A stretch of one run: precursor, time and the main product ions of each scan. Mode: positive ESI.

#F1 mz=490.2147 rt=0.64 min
strong (>30%): 203.102 217.083
medium (5-30%): 189.088 171.075 86.095 141.101 274.138 204.108 129.068 169.093 166.085 211.104 215.141 261.143 288.121 243.117 212.103 217.119 371.128 244.096 159.073 147.073

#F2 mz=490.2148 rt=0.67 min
strong (>30%): 203.103 217.081
medium (5-30%): 189.090 171.074 274.142 243.114 169.097 288.119 148.066 155.088 110.070 204.105 339.173 129.067 172.078 175.124 227.070 147.077 245.040 182.044 268.116 237.025

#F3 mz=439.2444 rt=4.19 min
strong (>30%): 388.720 171.111 298.178 360.190 382.170 263.139 199.106 383.173 264.141 217.132 296.198 197.130 211.139 244.121 245.131 394.225 389.223 397.244 277.133 116.072 285.123 344.179

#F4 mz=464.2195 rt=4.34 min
strong (>30%): 407.677 408.177 464.219
medium (5-30%): 408.672 414.694 358.139 86.099 136.076 333.154 361.666 336.150 402.172 394.403 305.820 386.148 311.151 339.122 149.062 203.125 275.143 263.166 195.094

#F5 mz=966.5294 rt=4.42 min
strong (>30%): 360.193
medium (5-30%): 361.195 508.273 607.345 608.345 263.138 409.207 509.276
weak (<5%): 362.194 459.259

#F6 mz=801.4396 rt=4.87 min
strong (>30%): 360.188
medium (5-30%): 361.187 747.389 677.073 263.141 686.057 459.254 638.334 362.156 725.401 763.309 520.077 342.181 648.836 687.099 230.107 368.142 489.285 560.200 515.540 459.197 573.299

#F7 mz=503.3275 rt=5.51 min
strong (>30%): 244.170 260.164
medium (5-30%): 261.167 157.820 246.102 159.072 414.065 232.787 338.156 245.174 131.086 328.030 375.083 144.042 151.007 242.157 446.890 393.168 490.990 285.098 302.090 362.107

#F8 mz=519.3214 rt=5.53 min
strong (>30%): 260.166
medium (5-30%): 261.170 411.344 153.914 130.067 169.064 400.956 254.033 266.982 289.090 442.197 131.002 301.953 373.108 382.265 133.090 189.044 102.090 374.957 240.053 448.405 45.046

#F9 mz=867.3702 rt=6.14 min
strong (>30%): 453.167
medium (5-30%): 454.169 455.167 437.194
weak (<5%): 456.176

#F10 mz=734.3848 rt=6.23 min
strong (>30%): 437.191 438.195
medium (5-30%): 320.180 439.187 117.091 81.071 118.092 437.248 235.961 292.071 465.340 86.101 342.277 233.169 175.134 612.942 366.934 115.074 104.052 389.302 441.907 639.073

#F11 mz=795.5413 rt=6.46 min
strong (>30%): 795.545
medium (5-30%): 142.184 167.077 325.332 720.942 649.063 720.041 225.114 168.953 492.811 760.867 382.932 502.826 176.131 257.132 359.220 711.966 646.903 740.237 117.092 427.222 466.212

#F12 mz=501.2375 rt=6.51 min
strong (>30%): 335.152 409.188 353.163 317.142
medium (5-30%): 318.141 354.169 355.174 317.190 284.106 410.191 336.158 343.090 128.171 131.001 149.057 164.930 235.955 185.093 223.052 326.160 401.186 337.122

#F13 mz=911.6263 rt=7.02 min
strong (>30%): 911.623
medium (5-30%): 121.975 539.770 292.207 818.057 474.177 117.098 576.533 433.221 458.270 842.608 870.205 909.741 760.948 342.030 723.981 894.248 135.005 300.162 335.940 777.055 190.056

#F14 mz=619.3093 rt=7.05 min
strong (>30%): 619.310
medium (5-30%): 322.213 143.087 371.159 481.112 133.008 360.909 329.068 499.358 344.192 616.546 489.027 521.228 540.824 414.272 294.104 324.014 539.351 177.111 370.359 521.023 226.949

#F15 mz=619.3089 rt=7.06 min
strong (>30%): 619.312
medium (5-30%): 131.002 484.553 174.039 395.066 489.942 132.014 499.172 459.863 375.896 233.898 317.041 128.980 256.256 534.269 165.071 312.200 499.359 540.008 241.107 239.096 402.776

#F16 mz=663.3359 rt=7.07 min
strong (>30%): 663.336 661.447
medium (5-30%): 175.103 524.472 131.002 341.028 583.456 132.103 164.923 336.141 85.104 240.095 301.334 120.082 432.092 115.091 199.180 478.873 319.218 523.468 554.009 565.055

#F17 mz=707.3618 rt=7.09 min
strong (>30%): 707.364
medium (5-30%): 361.740 180.035 85.099 305.204 566.501 450.013 565.527 117.092 140.071 283.171 429.229 196.100 526.997 606.416 296.313 385.179 209.134 564.492 705.435 550.519 510.018

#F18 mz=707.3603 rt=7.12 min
strong (>30%): 707.361
medium (5-30%): 533.947 462.172 177.121 481.311 628.274 442.676 486.186 564.512 207.058 575.994 195.024 451.355 578.043 258.251 688.008 133.083 140.139 609.222 529.249 373.168 628.478

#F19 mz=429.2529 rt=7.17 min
strong (>30%): 337.202 319.192 355.217
medium (5-30%): 320.199 339.209 335.164 269.035 202.108 187.106 209.129 338.284 172.940 93.067 223.055 264.234 347.271 246.979 149.011 207.027 321.189 175.148 329.140

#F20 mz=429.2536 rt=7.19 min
strong (>30%): 337.204 132.103
medium (5-30%): 319.192 355.212 155.089 331.130 338.223 209.868 86.098 356.215 285.330 337.242 311.122 413.175 157.126 185.128 267.076 133.067 355.023 179.007 223.048 340.030

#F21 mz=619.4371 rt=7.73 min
strong (>30%): 619.432
medium (5-30%): 135.002 251.145 317.211 352.936 111.119 120.090 135.021 342.225 617.390 545.257 104.858 344.889 561.337 433.151 469.117 206.958 146.972 164.933 320.997 377.157 505.910

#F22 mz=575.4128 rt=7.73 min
strong (>30%): 575.415
medium (5-30%): 419.996 430.061 161.101 430.932 350.810 173.159 431.056 472.292 562.539 214.149 471.238 516.287 215.148 478.138 98.927 135.005 401.190 444.947 390.971 115.034 500.853

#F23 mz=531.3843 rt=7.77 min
strong (>30%): 531.384
medium (5-30%): 268.956 224.872 135.005 343.215 131.004 243.033 471.233 107.089 314.991 355.240 229.170 121.101 198.992 414.251 175.056 446.083 153.058 221.114 345.229 402.261 474.280

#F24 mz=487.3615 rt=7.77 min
strong (>30%): 487.358
medium (5-30%): 148.036 371.185 256.262 369.964 175.040 393.242 373.238 115.076 299.084 282.887 408.690 176.067 247.007 333.104 154.983 308.879 295.164 181.114 485.157 259.076 336.075

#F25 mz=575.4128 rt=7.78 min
strong (>30%): 575.413
medium (5-30%): 314.099 435.316 297.234 247.022 285.232 439.161 298.253 494.983 248.916 86.095 237.052 185.128 390.224 365.192 448.252 356.064 217.068 387.950 400.219 410.271 317.207

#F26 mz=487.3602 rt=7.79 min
strong (>30%): 487.361
medium (5-30%): 345.004 315.194 250.034 132.042 338.254 485.293 277.030 222.153 359.289 451.322 223.111 356.955 116.004 166.979 339.920 371.174 175.035 302.090
weak (<5%): 222.912 363.774 485.482

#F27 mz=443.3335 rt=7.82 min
strong (>30%): 443.333
medium (5-30%): 183.151 187.094 181.117 399.241 102.098 441.260 234.184 212.126 323.223 385.382 227.182 283.270 165.091 271.964 213.002 238.911 270.187 344.233 369.128 176.071 107.963

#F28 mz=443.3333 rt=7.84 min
strong (>30%): 443.334
medium (5-30%): 270.186 132.103 362.390 440.404 244.209 279.164 164.979 314.085 163.115 300.279 75.949 252.925 284.095 149.093 176.038 101.102 139.042 217.100 279.052 301.051 437.218

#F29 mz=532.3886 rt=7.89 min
strong (>30%): 532.387 233.175
medium (5-30%): 529.316 108.085 336.906 397.123 191.113 154.943 455.029 180.107 404.342 96.097 425.210 175.137 295.270 327.127 489.128 159.138 176.065 185.082 439.245 466.323

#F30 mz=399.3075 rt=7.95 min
strong (>30%): 399.305
medium (5-30%): 256.867 129.024 105.068 233.154 139.004 185.101 312.053 192.959 255.153 397.259 283.269 343.212 320.887

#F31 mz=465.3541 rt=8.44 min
strong (>30%): 465.355
medium (5-30%): 102.092 368.350 123.120 311.296 220.095 462.390 283.265 77.038 176.062 179.188 354.259 353.235 231.950 135.003 223.093 333.238 463.335 311.729 198.916 333.282 267.999

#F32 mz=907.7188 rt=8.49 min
strong (>30%): 465.354
medium (5-30%): 466.360 467.366 463.329 904.639 466.099 466.421 152.864 164.010 776.695 379.171 580.215 320.210 277.937 788.526 313.279
weak (<5%): 576.982 259.153 467.306 467.452 502.232 521.267

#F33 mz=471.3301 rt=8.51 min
strong (>30%): 471.326
medium (5-30%): 251.048 363.167 368.357 369.349 181.116 469.414 325.134 293.858 264.121 317.919 180.922 259.015 311.286 165.086 325.246 104.046 167.100 389.153 274.113 285.142 469.449

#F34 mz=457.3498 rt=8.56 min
strong (>30%): 457.350
medium (5-30%): 165.130 189.058 241.867 302.177 295.230 309.806 349.208 200.211 259.205 109.073 173.131 321.029 268.784 397.222 224.137 321.189 112.045 152.113 455.237 131.034 149.115

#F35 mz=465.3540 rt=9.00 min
strong (>30%): 465.355
medium (5-30%): 197.103 286.833 313.279 446.365 139.984 226.949 251.170 350.185 199.121 463.306 205.041 184.961 347.923 463.385 195.113 368.353 353.227 347.189 451.259 343.289 337.896

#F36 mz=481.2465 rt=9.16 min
strong (>30%): 481.247
medium (5-30%): 425.184 213.042 153.051 435.267 254.908 300.254 255.152 186.095 105.074 331.014 401.225 428.837 190.114 164.935 467.357 471.315 131.952 426.191 91.053 221.093 251.123

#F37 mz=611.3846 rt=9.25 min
strong (>30%): 611.386
medium (5-30%): 327.223 308.135 316.211 424.202 515.316 115.078 608.216 265.185 552.381 176.062 279.170 452.906 258.174 301.143 391.387 609.675 301.212 379.368 480.901 608.409 87.044

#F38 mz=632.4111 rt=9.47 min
strong (>30%): 632.410 630.386
medium (5-30%): 169.046 293.178 572.390 417.263 163.102 139.080 351.307 266.140 256.908 139.035 249.136 113.858 267.150 242.281 308.156 353.298 87.044 95.084 211.096 245.052

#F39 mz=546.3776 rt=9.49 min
strong (>30%): 546.380 434.249 377.193
medium (5-30%): 167.068 334.197 543.433 544.420 193.047 494.264 165.089 183.066 221.093 435.240 117.094 318.264 305.180 151.076 347.208 158.095 543.545 140.959 163.072

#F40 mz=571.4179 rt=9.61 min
strong (>30%): 571.417
medium (5-30%): 465.135 297.115 569.411 363.273 108.950 312.288 417.340 185.905 295.117 338.188 333.195 236.129 357.172 179.069 195.102 284.270 211.054 471.376 311.294 413.220 236.065

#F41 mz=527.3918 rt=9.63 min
strong (>30%): 527.391
medium (5-30%): 524.587 486.213 186.893 406.391 139.007 379.803 184.890 181.093 524.323 525.462 109.104 307.229 510.432 525.352 162.043 357.180 283.259 436.193 190.896 229.149 475.256

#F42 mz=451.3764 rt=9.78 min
strong (>30%): 413.266 301.140
medium (5-30%): 164.104 136.111 414.270 165.117 182.118 210.110 155.107 449.373 177.090 304.198 413.192 119.090 183.121 171.010 369.342 95.068 412.953 302.149 244.234 130.066

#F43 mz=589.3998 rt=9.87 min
strong (>30%): 199.131
medium (5-30%): 378.223 242.151 184.888 258.143 414.270 216.269 413.281 200.131 424.850 587.551 176.009 589.393 79.063 587.462 190.125 217.194 259.124 423.078 221.117 435.093 556.632

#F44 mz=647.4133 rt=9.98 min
strong (>30%): 647.414 645.496
medium (5-30%): 253.140 299.150 135.116 281.181 644.405 587.427 645.409 97.099 162.056 312.316 535.318 172.039 235.137 206.144 239.132 280.901 282.137 157.122 528.377 207.133

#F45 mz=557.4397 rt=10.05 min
strong (>30%): 557.437
medium (5-30%): 468.365 369.430 555.359 135.121 87.046 554.853 177.135 555.393 284.816 316.943 207.099 514.672 146.912 312.355 513.329 151.076 432.304 203.102 169.191 490.999 498.228

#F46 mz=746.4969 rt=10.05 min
strong (>30%): 746.504 603.536 685.478 604.534 663.493 742.986 686.491 215.149 326.211 468.787 599.489 211.094
medium (5-30%): 173.139 177.172 131.034 300.159 532.278 285.811 403.172 149.131 355.192 363.187

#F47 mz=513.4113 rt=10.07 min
strong (>30%): 513.411
medium (5-30%): 283.264 256.261 88.076 226.150 257.273 185.128 511.219 511.324 184.896 273.266 286.985
weak (<5%): 476.284 203.096 229.243 312.299 151.151 69.055 228.233 284.259 169.861 381.882

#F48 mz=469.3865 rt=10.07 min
strong (>30%): 469.386
medium (5-30%): 105.074 184.887 466.216 382.302 132.122 422.350 414.438 428.299 328.779 284.813 466.538 176.073 185.887 419.369 271.739 466.298 259.003 271.152 433.308 230.240 467.317

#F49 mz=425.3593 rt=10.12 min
strong (>30%): 425.360
weak (<5%): 232.987 294.997 340.022 406.358 335.765 116.057 203.144 370.691 343.878 315.824 407.325 323.734 363.773 423.707 260.037 301.869 364.760 418.294

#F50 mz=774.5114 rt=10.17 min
strong (>30%): 774.513
medium (5-30%): 334.167 714.483 772.488 602.371 772.016 216.190 105.054 318.171 715.502 696.497 184.893 277.102 662.388 203.121 117.090 523.398 772.577 288.154 268.142 304.145 389.235

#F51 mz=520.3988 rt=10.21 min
strong (>30%): 250.144 520.401
medium (5-30%): 133.103 192.115 219.109 408.275 232.130 190.123 191.110 296.152 145.100 208.135 517.330 251.150 459.339 279.137 163.109 208.067 209.116 321.235 83.095 149.094

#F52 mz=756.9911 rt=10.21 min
strong (>30%): 756.989
medium (5-30%): 145.087 359.208 117.087 203.127 754.521 235.165 754.004 319.203 229.143 755.471 137.136 242.848 287.173 385.222 689.511 200.120 286.177 182.987 184.073 261.170 687.008

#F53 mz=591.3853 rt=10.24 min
strong (>30%): 591.384 211.060
medium (5-30%): 531.363 588.546 213.078 533.378 419.234 167.075 195.064 421.250 552.338 336.217 199.126 552.217 589.389 137.059 314.217 474.289 321.128 231.169 589.562 588.896

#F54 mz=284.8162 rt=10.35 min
strong (>30%): 175.064 186.056 146.060
medium (5-30%): 176.071 187.063 147.070 202.087 200.069 214.088 160.078 188.072 184.078 240.108 90.974 200.105 137.950 131.048 189.078 201.205 212.880 157.049 103.051

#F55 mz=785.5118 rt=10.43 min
strong (>30%): 785.512 200.120
medium (5-30%): 261.172 258.163 203.124 783.543 145.089 316.209 273.182 87.043 229.143 288.178 306.946 547.645 197.114 533.314 563.486 319.216 523.462 765.077 776.723 783.165

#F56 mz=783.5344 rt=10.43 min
strong (>30%): 200.124 203.126 229.143 87.045 117.091 204.129 417.263 157.104 324.829 423.752
medium (5-30%): 315.228 603.413 591.403 779.595 261.172 287.180 201.131 145.084 258.159 378.250 459.062 586.172

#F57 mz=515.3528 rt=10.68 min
strong (>30%): 515.353 512.512 283.262 513.408 256.262
medium (5-30%): 276.904 285.817 175.027 480.372 318.776 295.048 472.387 151.141 289.173 95.088 118.967 284.880 332.020 274.274 512.405 176.062 469.321

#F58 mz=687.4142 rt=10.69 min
strong (>30%): 687.413
medium (5-30%): 685.432 576.349 87.048 577.508 667.181 551.506 200.959 669.399 195.018 236.988 89.064 683.936 127.167 189.125 207.201 532.850
weak (<5%): 672.243 242.280 306.128 539.621 681.718

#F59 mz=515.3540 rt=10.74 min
strong (>30%): 515.354
medium (5-30%): 256.266 283.265 313.180 190.975 512.507 284.278 175.975 471.384 200.070 175.053 502.878 513.584 264.854 513.273 223.886 265.201 513.518 470.328 242.859 105.848 319.793

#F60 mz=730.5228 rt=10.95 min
strong (>30%): 730.521 728.506
medium (5-30%): 727.963 228.085 727.476 182.087 208.207 591.538 727.510 239.239 336.917 429.270 240.092 237.076 135.014 176.997 469.319 87.046 117.053 589.525 663.469 133.093

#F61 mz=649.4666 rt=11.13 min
strong (>30%): 649.468 647.450
medium (5-30%): 213.076 537.340 229.073 211.064 538.343 535.325 536.337 193.043 589.445 322.166 176.067 490.356 195.068 425.223 175.037 184.991 623.929 159.029
weak (<5%): 158.137 242.926

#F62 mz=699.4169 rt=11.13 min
strong (>30%): 699.418
medium (5-30%): 461.328 87.058
weak (<5%): 354.915 369.259 588.796 216.924 533.004 604.474 297.986 554.390 164.916 175.130 215.143 417.239 611.897 603.409 673.380 592.361 203.127 291.988 392.074

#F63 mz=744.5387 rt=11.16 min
strong (>30%): 744.538 742.524
medium (5-30%): 577.523 697.487 164.008 251.090 573.392 631.427 101.072 697.106 575.352 698.481 684.592 600.506 603.534 176.068 478.255 701.404 699.428 184.002 323.291 741.526

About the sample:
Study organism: Homo sapiens
Instrument: maXis
Preparation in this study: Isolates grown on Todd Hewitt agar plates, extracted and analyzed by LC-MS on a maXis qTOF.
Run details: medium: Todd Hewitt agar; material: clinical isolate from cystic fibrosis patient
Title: CF Strains Todd Hewitt Agar
Tags: Cystic fibrosis, bacterial isolates
